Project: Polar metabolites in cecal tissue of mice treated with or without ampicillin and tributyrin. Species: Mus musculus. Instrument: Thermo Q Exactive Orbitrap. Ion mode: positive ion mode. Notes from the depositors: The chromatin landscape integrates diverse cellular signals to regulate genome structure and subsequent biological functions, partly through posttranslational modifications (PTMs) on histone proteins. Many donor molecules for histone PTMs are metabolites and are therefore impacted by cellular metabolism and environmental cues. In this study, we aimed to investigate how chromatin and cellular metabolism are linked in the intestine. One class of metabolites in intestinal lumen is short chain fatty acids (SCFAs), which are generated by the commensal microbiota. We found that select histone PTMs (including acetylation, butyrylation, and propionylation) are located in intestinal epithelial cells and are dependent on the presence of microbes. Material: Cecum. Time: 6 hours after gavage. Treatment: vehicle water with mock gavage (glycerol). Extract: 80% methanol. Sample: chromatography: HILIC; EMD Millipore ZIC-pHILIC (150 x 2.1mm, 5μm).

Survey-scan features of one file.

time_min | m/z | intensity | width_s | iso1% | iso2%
11.18 | 157.097 | 4.0e5 | 21 | - | -
11.22 | 132.102 | 3.7e5 | 85 | - | -
11.25 | 146.980 | 3.2e5 | 112 | - | -
11.25 | 61.078 | 1.3e5 | 6 | - | -
11.25 | 235.080 | 1.1e5 | 21 | - | -
11.25 | 226.180 | 7.9e4 | 25 | - | -
11.28 | 131.118 | 2.5e5 | 14 | - | -
11.28 | 282.041 | 1.6e5 | 14 | - | -
11.28 | 253.121 | 1.2e5 | 27 | - | -
11.28 | 129.102 | 9.0e4 | 18 | - | -
11.28 | 130.134 | 8.7e4 | 10 | - | -
11.28 | 150.058 | 5.8e4 | 23 | - | -
11.28 | 128.107 | 5.3e4 | 18 | - | -
11.28 | 154.086 | 4.2e4 | 14 | - | -
11.28 | 302.064 | 4.2e4 | 14 | - | -
11.28 | 120.090 | 3.5e4 | 16 | - | -
11.31 | 267.134 | 3.7e5 | 25 | - | -
11.31 | 152.057 | 3.5e5 | 14 | - | -
11.31 | 128.070 | 3.3e5 | 19 | - | -
11.31 | 306.081 | 3.2e5 | 16 | 17 | -
11.31 | 244.085 | 2.6e5 | 14 | - | -
11.31 | 202.180 | 2.2e5 | 117 | - | -
11.31 | 117.102 | 1.5e5 | 23 | - | -
11.31 | 172.144 | 1.2e5 | 12 | - | -
11.31 | 180.123 | 9.2e4 | 12 | - | -
11.31 | 229.155 | 7.0e4 | 16 | - | -
11.31 | 204.123 | 6.1e4 | 19 | - | -
11.31 | 132.077 | 5.6e4 | 14 | - | -
11.31 | 126.054 | 5.1e4 | 10 | - | -
11.31 | 269.107 | 4.2e4 | 16 | - | -
11.31 | 290.269 | 4.2e4 | 16 | - | -
11.31 | 156.138 | 4.0e4 | 8 | - | -
11.31 | 313.176 | 3.3e4 | 12 | - | -
11.34 | 116.107 | 2.4e5 | 16 | - | -
11.34 | 127.123 | 1.9e5 | 10 | - | -
11.34 | 150.112 | 1.7e5 | 111 | - | -
11.34 | 139.098 | 1.7e5 | 106 | - | -
11.34 | 74.060 | 1.6e5 | 108 | - | -
11.34 | 315.158 | 1.4e5 | 21 | - | -
11.34 | 99.091 | 1.3e5 | 14 | - | -
11.34 | 213.123 | 1.1e5 | 25 | - | -
11.34 | 338.341 | 1.0e5 | 19 | - | -
11.34 | 131.081 | 8.6e4 | 12 | - | -
11.34 | 323.058 | 7.7e4 | 12 | - | -
11.34 | 176.092 | 7.5e4 | 19 | - | -
11.34 | 84.081 | 7.0e4 | 106 | - | -
11.34 | 209.069 | 6.7e4 | 18 | - | -
11.34 | 158.129 | 6.3e4 | 16 | - | -
11.34 | 199.143 | 6.3e4 | 10 | - | -
11.34 | 143.154 | 5.6e4 | 16 | - | -
11.34 | 206.129 | 5.4e4 | 10 | - | -
11.34 | 105.068 | 5.4e4 | 16 | - | -
11.34 | 98.096 | 4.6e4 | 12 | - | -
11.34 | 277.095 | 4.5e4 | 12 | - | -
11.34 | 145.985 | 3.8e4 | 10 | - | -
11.34 | 173.117 | 3.8e4 | 12 | - | -
11.34 | 107.070 | 3.5e4 | 14 | - | -
11.34 | 97.039 | 3.4e4 | 12 | - | -
11.38 | 128.118 | 3.5e5 | 14 | - | -
11.38 | 88.087 | 3.4e5 | 10 | - | -
11.38 | 198.087 | 2.0e5 | 18 | - | -
11.38 | 107.052 | 1.9e5 | 10 | - | -
11.38 | 122.081 | 1.5e5 | 6 | - | -
11.38 | 140.082 | 1.2e5 | 19 | - | -
11.38 | 130.097 | 1.1e5 | 23 | - | -
11.38 | 158.154 | 1.1e5 | 19 | - | -
11.38 | 144.065 | 1.0e5 | 25 | - | -
11.38 | 168.065 | 9.9e4 | 14 | - | -
11.38 | 214.099 | 7.3e4 | 18 | - | -
11.38 | 277.199 | 7.3e4 | 21 | - | -
11.38 | 223.155 | 6.9e4 | 14 | - | -
11.38 | 102.066 | 6.1e4 | 21 | - | -
11.38 | 98.060 | 4.9e4 | 8 | - | -
11.38 | 89.034 | 4.8e4 | 14 | - | -
11.38 | 159.113 | 4.5e4 | 18 | - | -
11.38 | 100.087 | 4.3e4 | 8 | - | -
11.38 | 200.164 | 3.8e4 | 12 | - | -
11.38 | 200.103 | 3.7e4 | 12 | - | -
11.41 | 124.087 | 2.8e5 | 18 | - | -
11.41 | 73.065 | 1.5e5 | 12 | - | -
11.41 | 170.129 | 1.3e5 | 16 | - | -
11.41 | 219.097 | 8.0e4 | 18 | - | -
11.41 | 174.124 | 6.6e4 | 14 | - | -
11.41 | 109.101 | 6.1e4 | 21 | - | -
11.41 | 109.076 | 6.0e4 | 18 | - | -
11.41 | 142.086 | 5.7e4 | 16 | - | -
11.41 | 144.113 | 5.6e4 | 16 | - | -
11.41 | 156.113 | 3.9e4 | 10 | - | -
11.41 | 332.185 | 3.8e4 | 8 | - | -
11.44 | 73.006 | 3.1e5 | 10 | - | -
11.44 | 187.108 | 1.6e5 | 19 | - | -
11.44 | 95.060 | 1.2e5 | 104 | - | -
11.44 | 244.191 | 1.2e5 | 104 | - | -
11.44 | 115.086 | 1.2e5 | 23 | - | -
11.44 | 301.179 | 7.4e4 | 10 | - | -
11.44 | 100.050 | 7.1e4 | 18 | - | -
11.44 | 176.128 | 7.1e4 | 16 | - | -
11.44 | 278.223 | 5.4e4 | 18 | - | -
11.44 | 88.050 | 5.1e4 | 18 | - | -
11.44 | 170.140 | 4.8e4 | 10 | - | -
11.44 | 210.112 | 4.1e4 | 10 | - | -
11.44 | 164.136 | 3.6e4 | 8 | - | -
11.44 | 152.039 | 3.6e4 | 8 | - | -
11.44 | 115.050 | 3.5e4 | 12 | - | -
11.47 | 73.076 | 3.0e5 | 18 | - | -
11.47 | 172.116 | 2.2e5 | 29 | - | -
11.47 | 78.956 | 1.8e5 | 96 | - | -
11.47 | 85.076 | 1.7e5 | 19 | - | -
11.47 | 239.106 | 1.2e5 | 12 | - | -
11.47 | 113.071 | 8.3e4 | 39 | - | -
11.47 | 212.139 | 7.8e4 | 19 | - | -
11.47 | 158.081 | 7.5e4 | 23 | - | -
11.47 | 236.073 | 7.1e4 | 19 | - | -
11.47 | 156.102 | 6.4e4 | 19 | - | -
11.47 | 144.085 | 5.2e4 | 14 | - | -
11.47 | 198.149 | 4.6e4 | 14 | - | -
11.47 | 104.045 | 4.1e4 | 10 | - | -
11.47 | 206.102 | 3.9e4 | 12 | - | -
11.51 | 102.102 | 4.8e5 | 10 | - | -
11.51 | 121.076 | 4.8e5 | 12 | - | -
11.51 | 178.107 | 1.5e5 | 21 | - | -
11.51 | 59.073 | 1.3e5 | 8 | - | -
11.51 | 136.087 | 1.3e5 | 10 | - | -
11.51 | 256.165 | 6.6e4 | 19 | - | -
11.51 | 80.049 | 6.1e4 | 102 | - | -
11.51 | 81.045 | 4.8e4 | 21 | - | -
11.51 | 280.139 | 3.9e4 | 18 | - | -
11.51 | 226.107 | 3.6e4 | 14 | - | -
11.54 | 103.086 | 3.0e5 | 31 | - | -
11.54 | 64.016 | 1.6e5 | 102 | - | -
11.54 | 164.128 | 1.1e5 | 14 | - | -
11.54 | 84.044 | 8.6e4 | 55 | - | -
11.54 | 149.100 | 6.7e4 | 14 | - | -
11.54 | 150.001 | 5.2e4 | 12 | - | -
11.57 | 100.075 | 4.8e5 | 23 | - | -
11.57 | 102.091 | 2.4e5 | 27 | - | -
11.57 | 59.073 | 2.0e5 | 8 | - | -
11.57 | 99.055 | 1.4e5 | 104 | - | -
11.57 | 160.901 | 1.2e5 | 100 | - | -
11.57 | 62.982 | 9.2e4 | 98 | - | -
11.57 | 110.071 | 9.2e4 | 33 | - | -
11.57 | 128.082 | 7.8e4 | 27 | - | -
11.57 | 103.039 | 7.7e4 | 17 | - | -
11.57 | 217.118 | 6.0e4 | 8 | - | -
11.57 | 126.055 | 5.2e4 | 16 | - | -
11.57 | 55.054 | 4.2e4 | 14 | - | -
11.60 | 141.066 | 4.7e5 | 17 | - | -
11.60 | 163.110 | 4.5e5 | 16 | - | -
11.60 | 204.087 | 2.6e5 | 17 | - | -
11.60 | 137.071 | 1.4e5 | 12 | - | -
11.60 | 107.083 | 1.2e5 | 14 | - | -
11.60 | 58.064 | 1.1e5 | 17 | - | -
11.60 | 147.113 | 9.7e4 | 12 | - | -
11.60 | 142.086 | 6.5e4 | 33 | - | -
11.60 | 128.107 | 5.7e4 | 45 | - | -
11.60 | 75.055 | 5.6e4 | 14 | - | -
11.64 | 76.076 | 2.3e5 | 16 | - | -
11.64 | 120.102 | 1.9e5 | 19 | - | -
11.64 | 151.061 | 1.0e5 | 104 | - | -
11.64 | 85.028 | 5.6e4 | 14 | - | -
11.67 | 71.060 | 1.4e5 | 10 | - | -
11.67 | 270.148 | 1.2e5 | 10 | - | -
11.67 | 76.039 | 8.9e4 | 57 | - | -
11.67 | 101.060 | 6.1e4 | 23 | - | -
11.67 | 204.957 | 5.1e4 | 16 | - | -
11.70 | 60.058 | 2.9e5 | 10 | - | -
11.70 | 89.071 | 2.8e5 | 14 | - | -
11.70 | 88.087 | 2.3e5 | 12 | - | -
11.70 | 152.036 | 1.9e5 | 29 | - | -
11.70 | 98.071 | 1.2e5 | 14 | - | -
11.70 | 101.071 | 9.8e4 | 47 | - | -
11.70 | 171.149 | 8.2e4 | 104 | - | -
11.70 | 177.996 | 6.2e4 | 18 | - | -
11.70 | 147.092 | 3.7e4 | 8 | - | -
11.73 | 167.013 | 4.5e5 | 25 | - | -
11.73 | 110.008 | 1.4e5 | 20 | - | -
11.73 | 144.065 | 9.3e4 | 6 | - | -
11.73 | 139.119 | 7.0e4 | 37 | - | -
11.73 | 105.066 | 5.1e4 | 23 | - | -
11.73 | 144.113 | 4.9e4 | 8 | - | -
11.73 | 204.123 | 4.7e4 | 75 | - | -
11.73 | 59.049 | 4.3e4 | 10 | - | -
11.73 | 124.059 | 4.3e4 | 35 | - | -
11.73 | 150.001 | 3.9e4 | 22 | - | -
11.73 | 169.097 | 3.5e4 | 14 | - | -
11.77 | 189.087 | 3.1e5 | 20 | - | -
11.77 | 189.123 | 2.9e5 | 19 | - | -
11.77 | 192.062 | 2.5e5 | 25 | - | -
11.77 | 146.165 | 2.0e5 | 35 | - | -
11.77 | 162.076 | 1.8e5 | 20 | - | -
11.77 | 144.102 | 1.5e5 | 23 | - | -
11.77 | 128.070 | 1.2e5 | 86 | - | -
11.77 | 125.986 | 1.1e5 | 33 | - | -
11.77 | 137.046 | 1.1e5 | 78 | - | -
11.77 | 251.141 | 9.3e4 | 8 | - | -
11.77 | 166.046 | 7.7e4 | 92 | - | -
11.77 | 208.039 | 7.7e4 | 20 | - | -
11.77 | 170.081 | 6.9e4 | 71 | - | -
11.77 | 89.034 | 6.6e4 | 20 | - | -
11.77 | 137.065 | 6.0e4 | 25 | - | -
11.77 | 123.040 | 5.9e4 | 20 | - | -
11.77 | 172.060 | 5.9e4 | 18 | - | -
11.77 | 87.055 | 5.8e4 | 73 | - | -
11.77 | 92.070 | 5.7e4 | 33 | - | -
11.77 | 105.067 | 5.4e4 | 33 | - | -
11.77 | 145.097 | 5.4e4 | 73 | - | -
11.77 | 110.060 | 5.0e4 | 71 | - | -
11.77 | 152.071 | 5.0e4 | 75 | - | -
11.77 | 107.070 | 4.9e4 | 53 | - | -
11.77 | 138.066 | 4.9e4 | 29 | - | -
11.77 | 116.081 | 4.6e4 | 12 | - | -
11.77 | 209.026 | 4.4e4 | 10 | - | -
11.77 | 186.149 | 4.0e4 | 71 | - | -
11.77 | 226.107 | 3.5e4 | 18 | - | -
11.77 | 184.060 | 3.4e4 | 24 | - | -
11.80 | 196.097 | 2.2e5 | 20 | - | -
11.80 | 123.078 | 2.0e5 | 16 | - | -
11.80 | 60.056 | 1.2e5 | 73 | - | -
11.80 | 253.122 | 9.9e4 | 33 | - | -
11.80 | 57.034 | 9.1e4 | 10 | - | -
11.80 | 212.038 | 7.3e4 | 14 | - | -
11.80 | 154.050 | 5.8e4 | 16 | - | -
11.80 | 168.096 | 5.4e4 | 10 | - | -
11.80 | 98.060 | 4.8e4 | 69 | - | -
11.80 | 148.060 | 4.5e4 | 22 | - | -
11.80 | 194.059 | 4.0e4 | 14 | - | -
11.80 | 228.012 | 3.4e4 | 8 | - | -
11.86 | 156.065 | 1.1e5 | 24 | - | -
11.86 | 109.101 | 6.5e4 | 73 | - | -
11.86 | 105.077 | 3.3e4 | 10 | - | -
11.90 | 124.039 | 1.4e5 | 98 | - | -
11.90 | 86.071 | 5.1e4 | 39 | - | -
11.90 | 233.113 | 3.9e4 | 10 | - | -
11.90 | 332.185 | 3.7e4 | 27 | - | -
11.93 | 114.055 | 1.2e5 | 33 | - | -
11.93 | 208.060 | 1.0e5 | 22 | - | -
11.93 | 167.048 | 7.4e4 | 20 | - | -
11.93 | 278.211 | 5.6e4 | 25 | - | -
11.93 | 188.139 | 5.1e4 | 14 | - | -
11.93 | 192.123 | 5.1e4 | 20 | - | -
11.96 | 100.075 | 4.8e5 | 8 | - | -
11.96 | 118.122 | 9.2e4 | 106 | - | -
11.96 | 188.128 | 9.0e4 | 100 | - | -
11.96 | 198.076 | 6.4e4 | 27 | - | -
11.96 | 186.944 | 6.3e4 | 14 | - | -
11.96 | 102.066 | 4.6e4 | 75 | - | -
12.00 | 276.196 | 3.9e5 | 64 | - | -
12.00 | 224.113 | 1.5e5 | 18 | - | -
12.00 | 170.970 | 9.6e4 | 12 | - | -
12.00 | 156.102 | 7.9e4 | 75 | - | -
12.00 | 88.050 | 5.5e4 | 27 | - | -
12.00 | 214.180 | 4.5e4 | 14 | - | -
12.00 | 173.117 | 4.2e4 | 24 | - | -
12.00 | 193.134 | 3.8e4 | 57 | - | -
12.00 | 128.056 | 3.5e4 | 14 | - | -
12.00 | 149.023 | 3.3e4 | 8 | - | -
12.03 | 129.066 | 1.6e5 | 35 | - | -
12.03 | 245.149 | 9.2e4 | 16 | - | -
12.03 | 174.112 | 6.4e4 | 73 | - | -
12.03 | 255.134 | 5.6e4 | 14 | - | -
12.03 | 206.102 | 4.1e4 | 22 | - | -
12.03 | 284.134 | 3.8e4 | 20 | - | -
12.03 | 212.164 | 3.3e4 | 20 | - | -
12.06 | 101.107 | 5.1e4 | 43 | - | -
12.06 | 277.095 | 4.0e4 | 20 | - | -
12.06 | 145.985 | 3.7e4 | 57 | - | -
12.06 | 230.175 | 3.3e4 | 59 | - | -
12.09 | 119.089 | 3.6e5 | 80 | 8 | -
12.09 | 131.118 | 3.6e5 | 12 | - | -
12.09 | 151.096 | 1.2e5 | 86 | - | -
12.09 | 87.044 | 1.0e5 | 33 | - | -
12.09 | 235.080 | 7.7e4 | 20 | - | -
12.09 | 209.069 | 7.2e4 | 16 | - | -
12.09 | 96.044 | 6.5e4 | 104 | - | -
12.09 | 202.107 | 6.2e4 | 22 | - | -
12.09 | 212.139 | 5.9e4 | 22 | - | -
12.09 | 218.113 | 5.6e4 | 16 | - | -
12.09 | 213.094 | 4.7e4 | 25 | - | -
12.09 | 216.159 | 4.1e4 | 69 | - | -
12.09 | 87.092 | 3.5e4 | 22 | - | -
12.09 | 202.144 | 3.3e4 | 10 | - | -
12.10 | 445.165 | 5.3e4 | 18 | 16 | -
12.13 | 73.007 | 2.7e5 | 8 | - | -
12.13 | 165.055 | 2.0e5 | 14 | - | -
12.13 | 252.048 | 1.8e5 | 24 | - | -
12.13 | 191.105 | 1.4e5 | 14 | - | -
12.13 | 205.068 | 1.2e5 | 16 | - | -
12.13 | 228.196 | 1.1e5 | 35 | - | -
12.13 | 145.100 | 1.1e5 | 14 | - | -
12.13 | 201.087 | 1.0e5 | 22 | - | -
12.13 | 232.040 | 8.2e4 | 26 | - | -
12.13 | 236.072 | 7.6e4 | 18 | - | -
12.13 | 106.075 | 7.2e4 | 33 | - | -
12.13 | 142.123 | 5.5e4 | 63 | - | -
12.13 | 157.097 | 5.0e4 | 79 | - | -
12.13 | 261.121 | 4.4e4 | 18 | - | -
12.13 | 187.108 | 4.1e4 | 22 | - | -
12.13 | 230.113 | 3.9e4 | 18 | - | -
12.13 | 154.086 | 3.8e4 | 25 | - | -
12.13 | 170.129 | 3.2e4 | 26 | - | -
12.13 | 461.139 | 5.9e4 | 20 | 20 | 35
12.16 | 172.119 | 4.2e5 | 10 | - | -
12.16 | 174.085 | 1.8e5 | 14 | - | -
12.16 | 161.092 | 1.4e5 | 28 | - | -
12.16 | 244.094 | 1.1e5 | 18 | - | -
12.16 | 265.131 | 1.0e5 | 12 | - | -
12.16 | 62.060 | 8.0e4 | 57 | - | -
12.16 | 226.045 | 6.0e4 | 16 | - | -
12.16 | 238.165 | 4.7e4 | 10 | - | -
12.16 | 140.047 | 4.5e4 | 10 | - | -
12.16 | 91.095 | 4.4e4 | 67 | - | -
12.16 | 193.097 | 4.4e4 | 8 | - | -
12.16 | 260.124 | 4.4e4 | 14 | - | -
12.16 | 229.155 | 3.3e4 | 18 | - | -
12.19 | 102.055 | 8.0e4 | 69 | - | -
12.19 | 131.081 | 6.8e4 | 22 | - | -
12.19 | 73.076 | 6.2e4 | 12 | - | -
12.19 | 85.076 | 3.4e4 | 26 | - | -
12.22 | 132.113 | 4.6e5 | 10 | - | -
12.22 | 130.097 | 2.6e5 | 10 | - | -
12.22 | 73.007 | 2.3e5 | 12 | - | -
12.22 | 112.087 | 1.8e5 | 73 | - | -
12.22 | 102.102 | 1.6e5 | 10 | - | -
12.22 | 165.125 | 1.0e5 | 10 | - | -
12.22 | 319.151 | 5.0e4 | 14 | - | -
12.22 | 121.076 | 4.4e4 | 10 | - | -
12.22 | 215.139 | 4.2e4 | 16 | - | -
12.26 | 117.066 | 3.7e5 | 22 | - | -
12.26 | 120.102 | 2.9e5 | 57 | - | -
12.26 | 202.228 | 1.9e5 | 14 | - | -
12.26 | 257.153 | 1.4e5 | 14 | - | -
12.26 | 116.107 | 1.0e5 | 20 | - | -
12.26 | 213.123 | 6.8e4 | 12 | - | -
12.26 | 146.092 | 5.5e4 | 12 | - | -
12.26 | 238.128 | 3.6e4 | 8 | - | -
12.26 | 213.072 | 3.3e4 | 18 | - | -
12.26 | 196.080 | 3.3e4 | 14 | - | -
12.29 | 284.197 | 4.1e5 | 12 | 19 | -
12.29 | 58.065 | 2.4e5 | 12 | - | -
12.29 | 168.065 | 9.2e4 | 16 | - | -
12.29 | 339.264 | 8.4e4 | 14 | - | -
12.29 | 217.191 | 5.7e4 | 12 | - | -
12.29 | 133.097 | 5.6e4 | 16 | - | -
12.29 | 289.248 | 4.2e4 | 10 | - | -
12.29 | 149.013 | 3.2e4 | 10 | - | -
12.32 | 122.084 | 4.7e4 | 10 | - | -
12.32 | 167.081 | 3.5e4 | 22 | - | -
12.35 | 176.128 | 9.5e4 | 18 | - | -
12.35 | 173.128 | 3.4e4 | 28 | - | -
12.39 | 169.046 | 9.5e4 | 41 | - | -
12.39 | 193.974 | 7.9e4 | 39 | - | -
12.39 | 132.065 | 6.8e4 | 57 | - | -
12.39 | 208.039 | 4.7e4 | 43 | - | -
12.39 | 239.149 | 3.4e4 | 22 | - | -
12.42 | 388.190 | 2.5e5 | 20 | - | -
12.42 | 164.092 | 2.0e5 | 16 | - | -
12.42 | 157.061 | 8.5e4 | 14 | - | -
12.42 | 204.098 | 5.3e4 | 16 | - | -
12.42 | 178.099 | 4.0e4 | 16 | - | -
12.42 | 272.944 | 3.7e4 | 41 | - | -
12.45 | 184.060 | 3.6e5 | 18 | - | -
12.49 | 154.050 | 1.9e5 | 14 | - | -
12.49 | 90.976 | 1.1e5 | 98 | - | -
12.49 | 289.139 | 4.6e4 | 16 | - | -
12.49 | 200.164 | 4.0e4 | 34 | - | -
12.52 | 100.075 | 4.6e5 | 10 | - | -
12.52 | 114.091 | 4.4e5 | 100 | - | -
12.52 | 135.101 | 2.6e5 | 59 | - | -
12.52 | 216.098 | 2.3e5 | 10 | 8 | -
12.52 | 172.072 | 1.7e5 | 14 | - | -
12.52 | 188.103 | 1.5e5 | 16 | - | -
12.52 | 284.134 | 8.2e4 | 18 | - | -
12.52 | 277.199 | 8.0e4 | 30 | - | -
12.52 | 226.107 | 7.8e4 | 16 | - | -
12.52 | 213.063 | 7.1e4 | 16 | - | -
12.52 | 158.081 | 6.4e4 | 61 | - | -
12.52 | 269.107 | 5.6e4 | 73 | - | -
12.52 | 197.089 | 4.5e4 | 14 | - | -
12.52 | 389.193 | 4.5e4 | 20 | - | -
12.52 | 156.077 | 3.6e4 | 30 | - | -
12.52 | 149.117 | 3.5e4 | 10 | - | -
12.55 | 173.092 | 2.0e5 | 26 | - | -
12.55 | 128.953 | 1.8e5 | 100 | - | -
12.55 | 189.123 | 8.5e4 | 14 | - | -
12.55 | 175.071 | 6.1e4 | 16 | - | -
12.55 | 112.076 | 6.1e4 | 24 | - | -
12.55 | 89.060 | 5.3e4 | 77 | - | -
12.55 | 88.050 | 5.2e4 | 28 | - | -
12.55 | 228.086 | 4.0e4 | 16 | - | -
12.55 | 168.077 | 3.8e4 | 71 | - | -
12.55 | 91.058 | 3.5e4 | 41 | - | -
12.55 | 313.176 | 3.5e4 | 22 | - | -
12.56 | 467.250 | 4.8e4 | 14 | 23 | -
12.59 | 148.097 | 2.2e5 | 27 | - | -
12.59 | 182.092 | 8.8e4 | 14 | - | -
12.59 | 60.064 | 4.5e4 | 30 | - | -
12.59 | 187.133 | 4.2e4 | 67 | - | -
12.59 | 222.149 | 3.6e4 | 22 | - | -
12.62 | 188.092 | 2.1e5 | 14 | - | -
12.62 | 144.927 | 2.1e5 | 100 | - | -
